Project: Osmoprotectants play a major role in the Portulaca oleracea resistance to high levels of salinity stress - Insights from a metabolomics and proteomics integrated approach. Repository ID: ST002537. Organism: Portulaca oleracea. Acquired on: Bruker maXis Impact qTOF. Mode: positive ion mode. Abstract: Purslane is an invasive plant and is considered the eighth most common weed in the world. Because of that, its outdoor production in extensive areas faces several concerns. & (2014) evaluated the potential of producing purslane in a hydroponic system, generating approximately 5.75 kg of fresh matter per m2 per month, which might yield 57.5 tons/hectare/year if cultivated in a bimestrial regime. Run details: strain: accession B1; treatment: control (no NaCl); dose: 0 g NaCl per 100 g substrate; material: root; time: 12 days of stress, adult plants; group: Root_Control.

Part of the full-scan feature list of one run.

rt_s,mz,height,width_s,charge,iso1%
717,681.492,1.0e3,14,-,-
717,954.682,9.2e2,17,-,-
718,781.059,8.5e2,9,-,-
718,894.315,8.1e2,10,-,-
718,955.686,6.8e2,7,-,-
719,436.278,1.2e3,10,-,-
719,797.245,7.9e2,14,3,119
719,642.799,6.8e2,5,-,-
719,326.887,7.3e2,6,-,-
720,719.854,1.0e3,10,-,-
720,406.329,7.7e2,15,-,-
720,680.484,1.1e3,5,-,-
720,739.535,1.0e3,2,-,-
720,1013.224,9.3e2,16,-,-
720,897.140,8.6e2,13,-,-
720,839.099,8.5e2,21,-,-
720,758.219,8.0e2,3,-,-
720,752.037,7.7e2,7,-,-
721,324.152,1.1e3,27,-,-
721,299.257,7.8e2,9,-,-
721,886.640,7.0e2,4,-,-
722,360.322,8.4e2,6,-,-
722,523.864,1.0e3,10,-,-
722,438.378,8.7e2,23,-,-
722,297.877,6.8e2,4,-,-
723,739.200,7.2e2,4,-,-
723,491.837,1.3e3,127,-,-
723,984.203,1.1e3,29,-,-
723,896.640,7.7e2,7,-,-
723,758.549,7.2e2,3,-,-
723,925.662,7.0e2,2,-,-
724,461.362,1.1e3,36,-,-
724,315.156,8.8e2,9,-,-
724,836.604,7.4e2,8,-,-
725,681.491,1.0e3,5,-,-
725,313.272,7.8e2,3,-,-
725,722.514,7.2e2,9,-,-
725,626.585,8.6e2,17,-,-
726,549.405,1.0e3,14,-,-
726,809.576,1.1e3,49,-,-
726,1012.723,7.2e2,8,-,-
727,700.841,9.4e2,21,-,-
727,778.564,8.8e2,8,-,-
727,306.894,9.5e2,48,-,-
727,297.242,8.6e2,6,-,-
727,623.030,7.0e2,5,-,-
728,865.710,1.2e3,8,-,-
728,719.854,9.6e2,13,3,98
728,631.542,1.0e3,14,-,-
728,664.466,8.9e2,14,-,-
728,955.183,8.7e2,13,-,-
728,468.387,8.6e2,3,-,-
728,623.454,7.4e2,4,-,-
729,758.882,1.1e3,20,-,-
729,810.078,9.0e2,8,-,-
729,458.261,8.6e2,8,-,-
729,797.243,7.5e2,3,-,-
729,885.636,1.3e3,14,-,-
729,780.555,8.6e2,22,-,-
730,637.514,1.3e3,17,-,-
730,360.323,9.8e2,5,-,-
730,739.199,7.9e2,3,-,-
730,1521.966,7.6e2,8,-,-
730,1041.738,7.0e2,4,-,-
730,300.930,1.1e3,11,-,-
730,925.662,7.2e2,7,-,-
731,839.097,9.4e2,4,-,-
731,653.488,9.2e2,9,-,-
731,983.701,9.0e2,26,-,-
731,867.621,8.6e2,28,2,99
731,739.870,8.5e2,9,-,-
731,722.512,7.6e2,6,-,-
731,618.581,1.0e3,8,-,-
731,886.638,9.5e2,8,-,-
732,797.911,7.6e2,5,-,-
732,752.036,7.4e2,5,-,-
732,324.152,1.0e3,28,-,-
732,616.537,9.9e2,14,-,-
732,313.273,7.8e2,4,-,-
733,299.256,1.0e3,5,-,-
733,751.535,8.2e2,13,-,-
733,959.962,7.2e2,6,-,-
734,378.900,8.8e2,2,-,-
734,642.800,7.9e2,9,-,-
734,983.701,7.0e2,7,-,-
735,473.827,1.1e3,9,-,-
735,797.243,8.4e2,5,-,-
735,353.266,7.8e2,5,-,-
735,758.549,7.3e2,6,-,-
735,1013.226,7.0e2,4,-,-
736,855.620,7.7e2,7,-,-
736,368.424,7.0e2,6,-,-
736,306.854,6.9e2,2,-,-
737,359.316,7.2e2,4,-,-
737,778.230,1.3e3,29,-,-
737,1042.245,8.0e2,20,-,-
737,700.841,7.8e2,5,-,-
738,759.219,1.3e3,51,-,-
738,397.270,8.1e2,8,-,-
739,522.597,8.8e2,4,-,-
739,368.881,7.1e2,5,-,-
739,758.219,8.5e2,10,-,-
739,482.405,7.5e2,4,-,-
739,290.182,7.0e2,6,-,-
740,781.054,8.8e2,2,-,-
740,720.190,8.4e2,9,-,-
740,1041.746,1.1e3,4,-,-
740,354.284,8.7e2,11,-,-
740,344.227,8.4e2,6,-,-
740,549.405,7.9e2,19,-,-
741,954.681,1.1e3,17,-,-
741,452.395,7.1e2,4,-,-
741,681.492,1.0e3,23,-,-
741,867.619,9.5e2,13,-,-
741,925.659,9.4e2,21,-,-
742,797.577,9.0e2,8,-,-
742,836.273,7.7e2,5,-,-
742,661.812,7.7e2,6,-,-
742,468.388,7.7e2,8,-,-
742,406.330,7.5e2,8,-,-
742,339.345,1.3e3,55,-,-
742,300.929,9.1e2,6,-,-
742,407.335,6.8e2,6,-,-
743,817.262,1.0e3,6,-,-
743,839.099,9.4e2,12,-,-
743,344.227,9.2e2,18,-,-
743,482.404,7.8e2,5,-,-
743,897.140,7.7e2,12,-,-
744,360.323,1.1e3,6,-,-
744,662.147,8.8e2,4,-,-
744,777.896,7.4e2,12,-,-
745,315.154,9.3e2,7,-,-
745,681.161,8.0e2,3,-,-
745,377.325,7.5e2,13,-,-
745,855.619,7.0e2,3,-,-
745,431.240,7.0e2,9,-,-
746,797.909,8.1e2,8,-,-
746,868.119,1.1e3,17,-,-
746,297.242,9.0e2,12,-,-
746,438.379,7.2e2,9,-,-
746,955.183,7.2e2,16,-,-
746,359.315,7.1e2,4,-,-
747,780.554,9.6e2,8,-,-
747,838.597,7.8e2,9,-,-
748,797.920,8.0e2,4,-,-
748,810.076,7.4e2,3,-,-
749,719.853,1.2e3,8,-,-
749,468.390,9.8e2,6,-,-
749,913.661,8.6e2,9,-,-
749,1042.242,7.5e2,2,-,-
749,926.161,7.4e2,14,-,-
749,308.193,7.3e2,8,-,-
749,367.113,1.0e3,45,-,-
749,894.313,1.0e3,5,-,-
749,642.802,7.3e2,10,-,-
750,433.331,9.6e2,18,-,-
750,300.930,8.9e2,7,-,-
751,368.882,7.6e2,3,-,-
751,722.512,7.1e2,11,-,-
752,297.242,8.5e2,3,-,-
752,473.828,1.0e3,26,-,-
752,354.284,9.3e2,4,-,-
752,482.404,8.9e2,19,-,-
753,896.639,1.0e3,28,-,-
753,378.900,9.1e2,28,-,-
753,664.464,8.9e2,10,-,-
754,797.578,8.7e2,5,-,-
755,838.598,8.9e2,9,-,-
755,486.305,1.0e3,65,-,-
755,984.204,9.0e2,9,-,-
755,312.987,7.0e2,3,-,-
756,438.379,7.4e2,3,-,-
756,583.462,7.1e2,5,-,-
756,751.534,8.7e2,5,2,106
756,781.057,8.0e2,8,-,-
756,817.257,7.0e2,4,-,-
757,810.077,7.6e2,8,-,-
757,883.735,1.1e3,14,-,-
757,300.894,1.0e3,22,-,-
757,719.855,7.6e2,6,3,143
757,1041.738,7.5e2,3,-,-
758,505.853,1.2e3,71,-,-
758,489.806,8.9e2,6,-,-
758,983.704,8.4e2,23,-,-
758,954.679,8.6e2,10,-,-
759,720.188,1.1e3,15,-,-
759,865.692,9.8e2,8,-,-
759,458.261,7.6e2,5,-,-
759,377.327,7.3e2,3,-,-
759,839.098,8.7e2,30,-,-
759,360.322,7.1e2,4,-,-
760,904.664,9.3e2,15,-,-
760,523.863,8.9e2,13,-,-
761,1042.244,9.5e2,5,-,-
761,797.578,8.7e2,6,-,-
761,642.799,7.6e2,4,-,-
761,867.618,8.1e2,5,-,-
762,662.148,7.7e2,5,-,-
763,903.660,1.2e3,15,-,-
763,758.549,6.8e2,5,-,-
764,882.731,1.2e3,13,-,-
764,780.555,9.4e2,29,-,-
764,522.597,6.8e2,6,-,-
764,433.332,9.8e2,15,-,-
764,513.840,7.5e2,9,-,-
765,489.807,7.6e2,5,-,-
765,623.452,9.1e2,5,-,-
766,324.152,1.1e3,25,-,-
766,492.883,8.9e2,3,-,-
766,297.243,7.8e2,5,-,-
766,438.379,7.6e2,4,-,-
767,897.141,8.8e2,19,-,-
767,295.954,6.8e2,8,-,-
767,752.035,8.3e2,6,-,-
767,360.321,6.8e2,7,-,-
767,739.201,6.8e2,6,-,-
768,874.968,9.3e2,14,-,-
768,835.936,6.8e2,5,-,-
768,531.851,9.7e2,8,-,-
768,406.329,8.6e2,5,-,-
769,367.112,9.2e2,6,-,-
769,861.636,8.0e2,5,-,-
769,983.704,8.4e2,23,2,102
770,955.183,7.4e2,5,-,-
770,681.493,7.4e2,7,-,-
770,587.357,1.3e3,135,-,-
771,438.379,7.2e2,13,-,-
771,344.227,9.8e2,14,-,-
772,840.705,9.0e2,5,1,80
772,489.804,6.9e2,2,-,-
773,300.897,1.2e3,4,-,-
773,797.242,8.6e2,4,-,-
773,388.253,7.0e2,14,-,-
773,430.911,1.0e3,32,3,75
773,838.596,8.4e2,9,-,-
774,739.536,1.0e3,11,-,-
774,867.620,8.8e2,18,-,-
774,781.057,8.8e2,4,-,-
774,925.659,8.6e2,11,-,-
774,758.219,8.5e2,20,-,-
774,623.453,6.8e2,5,-,-
775,810.077,1.1e3,16,-,-
775,751.535,1.2e3,9,-,-
775,661.812,7.6e2,5,-,-
775,397.270,7.0e2,4,-,-
776,894.649,7.8e2,5,-,-
776,840.712,7.7e2,2,-,-
776,1012.722,7.7e2,6,2,135
776,722.514,1.1e3,12,-,-
777,739.536,1.1e3,5,-,-
777,838.596,8.3e2,11,-,-
777,327.079,7.0e2,3,-,-
778,371.226,7.5e2,4,-,-
778,436.277,1.2e3,34,-,-
778,300.928,9.9e2,7,-,-
778,700.506,9.2e2,8,-,-
778,797.909,7.6e2,4,-,-
779,526.431,8.4e2,15,-,-
779,1042.244,9.5e2,6,-,-
779,874.967,9.4e2,14,-,-
779,954.681,9.4e2,17,-,-
780,836.271,9.1e2,30,-,-
780,664.463,9.0e2,9,-,-
780,816.925,8.6e2,3,-,-
781,758.549,9.7e2,11,-,-
782,681.492,1.1e3,10,-,-
782,797.578,1.0e3,45,-,-
782,926.163,8.3e2,3,-,-
782,789.593,1.3e3,14,-,-
782,367.113,1.0e3,47,-,-
782,360.321,9.2e2,7,-,-
782,720.525,8.9e2,4,-,-
783,809.576,8.3e2,7,-,-
783,468.389,9.2e2,11,-,-
783,894.314,7.8e2,9,-,-
784,836.608,9.2e2,4,-,-
784,720.188,9.0e2,22,-,-
784,368.425,7.8e2,5,-,-
784,790.592,7.2e2,4,-,-
784,816.927,7.0e2,3,-,-
784,751.533,6.8e2,6,-,-
785,925.661,1.0e3,17,-,-
785,430.912,9.7e2,4,-,-
785,424.896,1.1e3,47,-,-
785,388.253,8.6e2,16,-,-
785,788.585,7.5e2,5,-,-
785,777.895,7.2e2,3,-,-
786,896.638,9.0e2,5,2,82
786,406.329,9.0e2,8,-,-
786,855.953,8.3e2,4,-,-
787,955.182,9.7e2,9,-,-
787,841.709,9.0e2,14,-,-
788,855.619,9.0e2,5,-,-
788,359.316,7.8e2,6,-,-
788,353.266,7.7e2,10,-,-
788,371.226,7.0e2,4,-,-
788,875.299,7.9e2,3,-,-
789,781.057,8.0e2,8,-,-
789,458.263,7.8e2,6,-,-
790,758.884,1.3e3,47,-,-
790,839.099,9.2e2,7,-,-
790,693.493,9.0e2,17,-,-
790,431.240,7.8e2,10,-,-
790,471.794,1.0e3,10,-,-
790,489.803,8.6e2,3,-,-
790,1012.721,8.4e2,9,-,-
791,983.701,1.1e3,18,-,-
791,719.855,9.0e2,21,-,-
791,739.201,7.4e2,5,-,-
791,550.625,7.1e2,5,-,-
792,778.230,1.2e3,49,-,-
793,840.707,1.3e3,18,-,-
793,700.842,1.0e3,57,-,-
793,1013.223,9.6e2,20,-,-
793,681.495,9.0e2,5,3,68
793,861.635,9.0e2,11,-,-
793,430.912,7.7e2,3,-,-
793,368.879,7.1e2,4,-,-
793,752.035,7.0e2,7,-,-
794,344.228,1.0e3,22,-,-
794,868.120,9.0e2,23,-,-
795,491.836,1.1e3,10,-,-
795,300.929,8.0e2,4,-,-
795,797.914,7.1e2,5,-,-
796,409.382,7.4e2,12,-,-
796,739.201,7.3e2,4,-,-
797,810.077,1.1e3,8,-,-
797,506.854,7.2e2,5,-,-
797,871.677,9.8e2,16,-,-
797,925.657,9.2e2,7,-,-
797,816.592,8.8e2,6,-,-
798,751.535,1.0e3,16,-,-
798,300.895,1.0e3,21,-,-
798,1100.287,7.1e2,8,-,-
798,623.452,9.3e2,4,-,-
799,433.331,8.5e2,8,-,-
799,353.266,8.4e2,10,-,-
799,523.864,8.2e2,20,-,-
799,468.390,7.6e2,6,-,-
799,959.961,6.9e2,11,-,-
800,549.405,1.0e3,84,-,-
800,306.893,9.7e2,59,-,-
800,868.725,8.4e2,8,-,-
800,984.706,7.6e2,5,-,-
800,461.362,1.0e3,94,-,-
800,368.883,8.7e2,5,-,-
800,686.588,8.1e2,6,-,-
800,1099.780,7.9e2,6,-,-
800,680.479,7.2e2,3,-,-
801,359.315,9.3e2,4,-,-
801,368.424,7.1e2,6,-,-
801,839.098,1.1e3,16,-,-
801,458.262,9.9e2,13,-,-
801,526.431,7.0e2,13,-,-
802,739.535,1.0e3,22,-,-
802,955.182,9.0e2,15,-,-
802,522.596,8.6e2,3,-,-
802,925.657,9.2e2,7,-,-
802,313.275,7.1e2,5,-,-
803,523.862,8.8e2,7,-,-
803,397.272,8.5e2,5,-,-
803,1129.306,6.9e2,3,-,-
803,687.545,9.9e2,8,-,-
804,438.378,9.8e2,20,-,-
804,867.617,9.2e2,4,-,-
804,874.966,9.1e2,16,-,-
804,723.015,7.8e2,4,-,-
805,896.639,8.8e2,22,-,-
805,471.794,8.8e2,5,-,-
805,623.029,9.0e2,2,-,-
805,781.056,8.5e2,5,-,-
805,371.228,7.4e2,5,-,-
806,430.912,8.8e2,12,3,77
806,482.404,1.1e3,40,-,-
806,662.481,8.3e2,6,-,-
806,388.254,8.1e2,7,-,-
807,680.633,1.3e3,47,-,-
807,681.160,8.0e2,3,-,-
807,1042.246,7.8e2,11,2,73
807,378.900,1.1e3,46,-,-
807,984.202,9.0e2,35,-,-
807,809.576,8.6e2,7,-,-
808,780.554,9.6e2,5,-,-
808,797.912,8.7e2,5,-,-
808,339.345,1.1e3,26,-,-
808,473.828,7.3e2,19,-,-
808,509.848,7.3e2,8,-,-
809,781.056,8.9e2,4,-,-
809,406.329,8.7e2,11,-,-
809,662.146,7.6e2,5,-,-
809,720.521,7.2e2,6,-,-
809,550.627,7.0e2,8,-,-
810,642.800,1.1e3,16,-,-
810,489.805,7.3e2,4,-,-
810,471.794,1.1e3,3,-,-
810,855.619,1.1e3,13,-,-
810,681.636,1.0e3,27,-,-
810,686.591,7.2e2,6,-,-
811,522.598,8.9e2,7,-,-
811,507.513,8.3e2,13,-,-
